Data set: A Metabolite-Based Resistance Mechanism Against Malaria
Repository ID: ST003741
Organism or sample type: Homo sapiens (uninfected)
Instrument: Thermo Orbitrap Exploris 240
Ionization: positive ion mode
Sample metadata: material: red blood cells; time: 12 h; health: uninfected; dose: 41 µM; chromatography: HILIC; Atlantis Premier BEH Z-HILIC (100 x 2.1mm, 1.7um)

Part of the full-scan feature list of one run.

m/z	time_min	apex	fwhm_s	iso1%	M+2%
757.602	17.06	3.6e5	14	-	-
723.288	17.06	2.7e5	17	-	-
779.882	17.06	2.1e5	32	-	-
887.290	17.06	1.5e5	16	-	-
796.629	17.06	1.5e5	10	-	-
892.527	17.06	1.2e5	20	-	-
890.116	17.06	1.2e5	6	-	-
846.439	17.06	1.1e5	4	-	-
845.997	17.06	8.7e4	6	-	-
847.771	17.06	8.2e4	6	-	-
287.080	17.06	7.4e4	18	-	-
757.551	17.08	4.8e5	11	-	-
838.941	17.08	3.0e5	11	-	-
799.738	17.08	2.5e5	4	-	-
893.936	17.08	2.3e5	22	-	-
838.106	17.08	2.2e5	15	-	-
760.148	17.08	2.1e5	6	-	-
798.632	17.08	1.6e5	12	-	-
723.144	17.08	1.6e5	31	-	-
857.869	17.08	1.5e5	19	-	-
843.054	17.08	1.5e5	12	-	-
847.218	17.08	1.4e5	17	-	-
721.048	17.08	1.3e5	13	-	-
795.473	17.08	1.1e5	6	-	-
757.850	17.08	9.5e4	13	-	-
723.335	17.09	2.8e5	5	-	-
799.996	17.09	2.5e5	6	-	-
844.607	17.09	2.4e5	21	-	-
796.579	17.09	1.9e5	7	-	-
794.629	17.09	1.7e5	23	-	-
794.945	17.09	1.6e5	16	-	-
888.409	17.09	1.5e5	13	-	-
800.681	17.09	1.5e5	8	-	-
839.442	17.09	1.5e5	17	-	-
887.231	17.09	1.3e5	29	-	-
128.070	17.09	9.1e4	39	-	-
896.938	17.09	8.0e4	10	-	-
88.556	17.09	7.4e4	29	-	-
721.335	17.11	4.5e5	6	-	-
796.157	17.11	3.0e5	20	-	-
857.167	17.11	2.4e5	17	-	-
714.725	17.11	2.0e5	16	-	-
892.878	17.11	1.9e5	11	-	-
896.524	17.11	1.7e5	17	-	-
885.465	17.11	1.3e5	22	84	-
882.521	17.11	1.2e5	11	-	-
779.790	17.12	3.1e5	8	-	-
796.737	17.12	2.8e5	11	-	-
850.336	17.12	2.2e5	9	-	-
888.232	17.12	1.9e5	13	-	-
794.683	17.12	1.9e5	25	-	-
893.820	17.12	1.7e5	11	-	-
794.525	17.12	1.7e5	6	-	-
846.164	17.12	1.6e5	19	92	-
805.791	17.12	1.5e5	18	-	-
889.055	17.12	1.5e5	7	-	-
843.164	17.12	1.5e5	21	-	-
795.000	17.12	1.4e5	6	-	-
843.443	17.14	4.7e5	26	-	-
840.944	17.14	3.6e5	10	-	-
838.998	17.14	2.7e5	20	-	-
891.704	17.14	2.5e5	8	-	-
758.900	17.14	1.9e5	6	-	-
845.330	17.14	1.8e5	20	53	-
802.205	17.14	1.6e5	6	-	-
837.332	17.14	1.4e5	21	-	-
882.355	17.14	1.2e5	8	-	-
848.161	17.14	1.2e5	11	-	-
893.352	17.15	3.0e5	15	-	-
796.420	17.15	2.4e5	11	-	-
890.058	17.15	2.1e5	8	-	-
797.684	17.15	1.5e5	29	-	-
793.156	17.15	1.4e5	12	-	-
151.096	17.15	1.3e5	75	-	-
838.554	17.15	1.2e5	18	-	-
93.494	17.15	8.8e4	28	-	-
721.287	17.17	3.8e5	17	-	-
796.210	17.17	3.2e5	8	-	-
843.220	17.17	1.8e5	9	-	-
840.164	17.17	1.8e5	17	-	-
798.999	17.17	1.7e5	17	-	-
838.610	17.17	1.7e5	17	-	-
882.464	17.17	1.7e5	11	-	-
757.701	17.17	1.5e5	17	-	-
846.605	17.17	1.4e5	17	-	-
840.108	17.17	1.4e5	20	-	-
885.687	17.17	1.4e5	23	-	-
800.787	17.17	9.3e4	15	-	-
843.109	17.17	8.7e4	5	-	-
88.574	17.17	8.7e4	24	-	-
779.608	17.18	3.6e5	33	-	-
797.580	17.18	2.5e5	8	-	-
800.260	17.18	2.1e5	13	-	-
800.049	17.18	2.1e5	24	-	-
894.289	17.18	1.9e5	15	-	-
793.996	17.18	1.8e5	8	-	-
801.206	17.18	1.5e5	9	-	-
714.809	17.18	1.5e5	30	-	-
760.448	17.18	1.5e5	7	-	-
837.219	17.18	1.3e5	11	-	-
714.558	17.18	1.3e5	15	-	-
838.387	17.18	1.2e5	25	-	-
794.577	17.18	1.1e5	12	-	-
895.467	17.18	1.0e5	6	-	-
88.580	17.18	7.8e4	19	-	-
844.385	17.20	2.5e5	25	-	-
759.702	17.20	2.2e5	8	-	-
894.171	17.20	2.2e5	29	-	-
796.526	17.20	1.8e5	8	-	-
885.577	17.20	1.5e5	35	89	-
802.366	17.20	1.3e5	21	-	-
755.048	17.20	1.2e5	15	-	-
888.881	17.20	1.1e5	12	-	-
756.650	17.20	1.1e5	21	-	-
840.053	17.20	1.1e5	7	-	-
793.946	17.20	1.0e5	16	-	-
758.151	17.20	1.0e5	7	-	-
250.177	17.20	6.7e4	16	-	-
759.651	17.21	3.3e5	11	-	-
756.499	17.21	2.7e5	6	-	-
799.893	17.21	2.6e5	7	-	-
802.418	17.21	2.0e5	8	-	-
795.945	17.21	1.7e5	6	-	-
838.663	17.21	1.6e5	10	-	-
794.840	17.21	1.5e5	6	-	-
797.737	17.21	1.4e5	23	-	-
850.225	17.21	1.4e5	10	-	-
802.521	17.21	1.4e5	5	-	-
850.113	17.21	1.3e5	15	-	-
723.526	17.21	1.1e5	8	-	-
93.482	17.21	1.1e5	36	-	-
93.488	17.21	1.1e5	34	-	-
194.975	17.21	1.1e5	45	-	-
798.684	17.21	8.5e4	6	-	-
838.720	17.23	2.5e5	12	-	-
844.109	17.23	2.2e5	10	-	-
759.150	17.23	2.1e5	16	-	-
840.664	17.23	2.1e5	11	-	-
893.994	17.23	2.0e5	29	-	-
841.834	17.23	2.0e5	17	-	-
842.999	17.23	1.8e5	25	-	-
888.350	17.23	1.8e5	40	-	-
758.350	17.23	1.6e5	18	-	-
846.717	17.23	1.6e5	27	-	-
841.943	17.23	1.5e5	25	-	-
795.472	17.23	1.3e5	14	-	-
93.476	17.23	1.1e5	35	-	-
888.584	17.23	9.7e4	14	-	-
88.568	17.23	8.8e4	29	-	-
723.192	17.24	3.4e5	6	-	-
894.349	17.24	3.0e5	6	-	-
800.366	17.24	2.0e5	15	74	-
186.981	17.24	2.0e5	236	-	-
779.335	17.24	1.8e5	19	-	-
888.115	17.24	1.7e5	37	-	-
758.700	17.24	1.7e5	16	-	-
892.821	17.24	1.7e5	40	-	-
838.275	17.24	1.6e5	22	-	-
795.999	17.24	1.6e5	27	-	-
794.156	17.24	1.6e5	12	-	-
894.582	17.24	1.5e5	18	-	-
796.473	17.24	1.5e5	17	-	-
840.721	17.24	1.5e5	25	-	-
837.997	17.24	1.4e5	35	-	-
802.049	17.24	1.3e5	8	-	-
896.700	17.24	1.2e5	6	-	-
759.451	17.26	5.2e5	37	-	-
891.236	17.26	4.0e5	13	-	-
723.335	17.26	3.1e5	11	-	-
171.149	17.26	3.0e5	358	-	-
844.552	17.26	2.9e5	12	-	-
842.832	17.26	2.3e5	6	-	-
889.585	17.26	1.5e5	14	-	-
887.939	17.26	1.3e5	8	-	-
885.408	17.26	1.2e5	8	-	-
845.940	17.26	1.2e5	8	-	-
210.110	17.26	1.1e5	29	-	-
844.496	17.28	2.9e5	36	-	-
889.763	17.28	2.6e5	36	-	-
891.880	17.28	2.0e5	13	-	-
894.112	17.28	1.9e5	37	-	-
758.450	17.28	1.7e5	6	-	-
846.553	17.28	1.7e5	16	-	-
760.298	17.28	1.4e5	8	-	-
802.207	17.28	1.4e5	12	-	-
892.761	17.28	1.3e5	12	-	-
800.734	17.28	1.3e5	11	-	-
888.410	17.28	1.2e5	11	-	-
840.888	17.28	1.2e5	14	-	-
896.523	17.28	1.2e5	16	-	-
890.294	17.28	1.1e5	9	-	-
893.646	17.28	1.1e5	18	-	-
799.686	17.29	2.7e5	5	-	-
190.979	17.29	2.5e5	53	-	-
894.408	17.29	1.8e5	17	-	-
839.332	17.29	1.7e5	6	101	-
845.718	17.29	1.6e5	16	-	-
843.055	17.29	1.3e5	12	-	-
756.399	17.29	1.3e5	13	-	-
795.578	17.29	1.3e5	19	-	-
